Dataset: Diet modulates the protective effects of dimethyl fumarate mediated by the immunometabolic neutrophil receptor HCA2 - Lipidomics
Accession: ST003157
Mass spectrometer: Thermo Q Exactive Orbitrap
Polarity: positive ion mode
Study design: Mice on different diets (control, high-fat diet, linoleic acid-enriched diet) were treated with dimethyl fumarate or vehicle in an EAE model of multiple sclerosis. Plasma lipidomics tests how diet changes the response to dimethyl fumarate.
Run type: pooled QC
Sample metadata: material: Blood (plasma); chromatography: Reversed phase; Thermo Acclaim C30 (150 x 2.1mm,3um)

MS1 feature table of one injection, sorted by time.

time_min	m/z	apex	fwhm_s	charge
14.99	1603.3065	6.5e5	16	1
14.99	780.5531	5.2e5	63	-
15.04	1622.3299	3.9e6	12	1
15.04	842.6621	3.5e6	26	1
15.04	643.5272	2.3e6	15	-
15.04	880.6018	1.4e6	15	1
15.04	1430.1862	1.2e6	12	-
15.04	1216.4925	1.0e6	9	-
15.04	1574.3311	1.0e6	12	1
15.04	1599.2765	9.5e5	9	-
15.04	1600.3541	9.4e5	12	1
15.04	894.6292	9.3e5	32	-
15.04	637.6249	9.2e5	12	-
15.04	616.5637	9.1e5	12	-
15.04	787.7312	6.2e5	18	-
15.04	576.5707	5.5e5	12	-
15.04	823.1583	5.4e5	12	-
15.04	1664.3040	5.3e5	16	1
15.04	1609.2962	4.9e5	20	-
15.04	771.6413	4.5e5	9	-
15.04	1250.9890	4.3e5	20	-
15.04	962.6161	3.1e5	18	-
15.04	948.5882	2.6e5	15	-
15.04	779.5754	2.4e5	12	-
15.04	846.7185	2.1e5	12	-
15.09	877.6386	6.2e6	18	1
15.09	1596.3126	3.6e6	12	1
15.09	756.5909	2.9e6	12	1
15.09	945.6267	1.5e6	18	1
15.09	819.6942	9.5e5	15	1
15.09	1013.6136	9.4e5	18	1
15.09	825.6221	9.1e5	15	-
15.09	1569.2680	8.5e5	12	1
15.09	659.6065	7.0e5	12	-
15.09	750.5760	6.9e5	15	1
15.09	670.6352	6.7e5	12	-
15.09	1081.6008	6.0e5	21	1
15.09	1591.2455	5.8e5	15	1
15.09	867.6098	4.7e5	18	1
15.09	769.6574	3.9e5	15	-
15.09	1149.5905	3.6e5	21	1
15.09	933.7167	3.5e5	18	1
15.09	935.5912	3.5e5	32	-
15.09	1027.6278	3.3e5	15	-
15.09	962.5440	3.0e5	12	-
15.09	855.6708	2.9e5	12	-
15.09	870.6360	2.6e5	15	-
15.14	782.6070	1.2e7	15	1
15.14	822.6327	3.3e6	18	1
15.14	641.5870	3.0e6	15	1
15.14	804.5874	2.0e6	15	1
15.14	839.6997	1.7e6	18	1
15.14	826.5689	1.0e6	12	1
15.14	861.6852	4.9e5	20	-
15.14	832.5823	4.3e5	54	1
15.14	601.5155	4.2e5	12	-
15.14	894.5589	4.0e5	15	-
15.14	1634.3101	3.1e5	15	-
15.19	810.6829	1.2e7	11	1
15.19	630.6190	8.3e6	14	1
15.19	1619.3283	3.9e6	12	1
15.19	668.5959	3.6e6	12	1
15.19	892.6808	2.6e6	17	1
15.19	659.5226	2.1e6	25	1
15.19	1642.3402	2.0e6	12	1
15.19	628.6036	1.6e6	12	-
15.19	612.6083	1.5e6	9	1
15.19	669.5428	1.2e6	26	1
15.19	646.6135	9.6e5	12	1
15.19	1649.3052	8.8e5	9	-
15.19	900.6512	7.8e5	12	1
15.19	648.6291	5.4e5	11	1
15.19	1632.3069	5.3e5	15	-
15.19	914.6613	4.9e5	14	1
15.19	890.6229	3.7e5	20	-
15.19	869.7319	2.4e5	9	-
15.24	685.5385	2.4e6	14	1
15.24	680.5839	1.1e6	14	1
15.24	1217.8256	3.9e5	13	1
15.24	1036.6263	3.2e5	12	1
15.24	519.4416	3.0e5	11	-
15.24	988.7372	2.2e5	13	1
15.29	1195.8427	3.6e5	11	1
15.29	774.6025	2.3e5	16	1
15.29	701.5134	2.2e5	11	-
15.29	974.6068	2.2e5	25	-
15.32	996.7439	1.2e6	13	1
15.34	1018.7257	2.3e5	10	-
15.37	529.4623	3.3e6	13	1
15.37	671.5232	2.4e6	12	1
15.37	666.5679	1.7e6	12	1
15.37	569.4546	9.2e5	12	1
15.37	802.5723	7.7e5	14	1
15.37	545.4572	5.7e5	12	-
15.37	473.3993	4.6e5	12	1
15.37	546.4627	3.7e5	12	-
15.37	555.5817	3.6e5	13	-
15.37	870.5587	3.3e5	12	1
15.37	828.5878	2.9e5	12	-
15.37	1498.9380	2.5e5	13	-
